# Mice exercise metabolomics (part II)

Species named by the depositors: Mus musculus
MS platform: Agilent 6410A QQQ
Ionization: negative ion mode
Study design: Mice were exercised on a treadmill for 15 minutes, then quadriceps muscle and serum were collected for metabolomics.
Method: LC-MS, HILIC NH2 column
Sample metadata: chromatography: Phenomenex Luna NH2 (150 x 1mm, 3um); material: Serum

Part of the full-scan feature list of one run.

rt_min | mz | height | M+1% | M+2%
18.49 | 214.915 | 1.9e3 | - | -
18.49 | 134.895 | 1.2e3 | - | -
18.49 | 143.108 | 1.0e3 | - | -
18.49 | 311.907 | 1.0e3 | - | -
18.52 | 196.906 | 1.4e3 | - | -
18.54 | 1040.038 | 9.0e2 | - | -
18.59 | 396.882 | 1.3e3 | - | -
18.60 | 501.285 | 8.1e2 | - | -
18.62 | 306.093 | 8.3e2 | - | -
18.69 | 411.081 | 1.8e3 | - | -
18.69 | 296.000 | 1.0e3 | - | -
18.69 | 332.921 | 8.4e2 | - | -
18.70 | 297.827 | 1.3e3 | - | -
18.70 | 257.928 | 1.1e3 | - | -
18.70 | 164.839 | 7.1e2 | - | -
18.72 | 274.885 | 9.0e2 | - | -
18.72 | 208.073 | 8.2e2 | - | -
18.72 | 449.294 | 7.4e2 | - | -
18.72 | 259.819 | 6.9e2 | - | -
18.72 | 221.846 | 6.6e2 | - | -
18.75 | 311.911 | 1.1e3 | - | -
18.75 | 268.903 | 1.0e3 | - | -
18.75 | 440.875 | 8.4e2 | - | -
18.75 | 259.928 | 8.1e2 | - | -
18.75 | 474.846 | 7.4e2 | - | -
18.77 | 503.280 | 1.7e3 | - | -
18.77 | 433.297 | 1.5e3 | - | -
18.77 | 212.932 | 7.8e2 | - | -
18.80 | 195.814 | 2.0e3 | - | -
18.80 | 489.279 | 1.4e3 | - | -
18.80 | 129.023 | 7.3e2 | - | -
18.82 | 209.937 | 1.9e3 | - | -
18.82 | 314.908 | 1.5e3 | - | -
18.82 | 366.889 | 1.4e3 | - | -
18.84 | 487.290 | 2.0e3 | - | -
18.84 | 310.904 | 1.8e3 | - | -
18.84 | 198.957 | 1.0e3 | - | -
18.84 | 209.069 | 7.3e2 | - | -
18.85 | 199.808 | 1.5e3 | - | -
18.87 | 501.274 | 7.5e2 | - | -
18.87 | 505.276 | 7.3e2 | - | -
18.89 | 366.894 | 1.4e3 | - | -
18.89 | 272.892 | 1.2e3 | - | -
18.89 | 313.916 | 7.7e2 | - | -
18.90 | 257.933 | 1.3e3 | - | -
18.90 | 635.360 | 1.1e3 | - | -
18.90 | 313.912 | 9.5e2 | - | -
18.90 | 250.987 | 7.2e2 | - | -
18.92 | 196.907 | 1.4e3 | - | -
18.92 | 176.049 | 1.2e3 | - | -
18.92 | 337.904 | 1.1e3 | - | -
18.92 | 299.825 | 9.6e2 | - | -
18.92 | 442.872 | 7.7e2 | - | -
18.94 | 489.287 | 1.2e3 | - | -
18.94 | 370.873 | 6.7e2 | - | -
18.95 | 157.126 | 1.4e3 | - | -
18.95 | 276.936 | 8.7e2 | - | -
18.97 | 136.939 | 2.0e3 | - | -
18.97 | 289.914 | 1.3e3 | - | -
18.97 | 221.847 | 9.7e2 | - | -
18.97 | 211.935 | 9.4e2 | - | -
18.97 | 260.922 | 7.0e2 | - | -
18.99 | 249.039 | 1.7e3 | - | -
18.99 | 143.111 | 9.7e2 | - | -
18.99 | 325.025 | 9.0e2 | - | -
18.99 | 440.878 | 8.1e2 | - | -
19.02 | 194.910 | 1.9e3 | - | -
19.02 | 503.279 | 1.5e3 | - | -
19.04 | 268.904 | 1.2e3 | - | -
19.05 | 306.084 | 7.5e2 | - | -
19.07 | 195.814 | 2.0e3 | - | -
19.07 | 283.267 | 1.9e3 | 22 | -
19.07 | 256.241 | 9.2e2 | - | -
19.07 | 208.073 | 6.8e2 | - | -
19.09 | 325.021 | 9.4e2 | - | -
19.09 | 221.844 | 8.0e2 | - | -
19.10 | 173.961 | 1.5e3 | - | -
19.10 | 335.906 | 1.2e3 | - | -
19.10 | 337.901 | 1.1e3 | - | -
19.10 | 115.081 | 9.0e2 | - | -
19.12 | 255.826 | 1.7e3 | - | -
19.12 | 249.041 | 1.4e3 | - | -
19.12 | 370.871 | 8.0e2 | - | -
19.14 | 174.959 | 1.6e3 | - | -
19.14 | 257.929 | 1.2e3 | - | -
19.14 | 299.821 | 9.7e2 | - | -
19.14 | 477.267 | 8.8e2 | - | -
19.14 | 338.903 | 8.8e2 | - | -
19.14 | 259.823 | 6.8e2 | - | -
19.17 | 285.103 | 8.9e2 | - | -
19.19 | 156.951 | 7.1e2 | - | -
19.20 | 299.826 | 1.0e3 | - | -
19.22 | 310.905 | 2.1e3 | - | -
19.22 | 257.823 | 1.6e3 | - | -
19.22 | 489.280 | 1.3e3 | - | -
19.22 | 261.061 | 1.2e3 | - | -
19.22 | 306.080 | 7.4e2 | - | -
19.22 | 370.877 | 7.4e2 | - | -
19.24 | 134.897 | 1.3e3 | - | -
19.24 | 155.950 | 9.6e2 | - | -
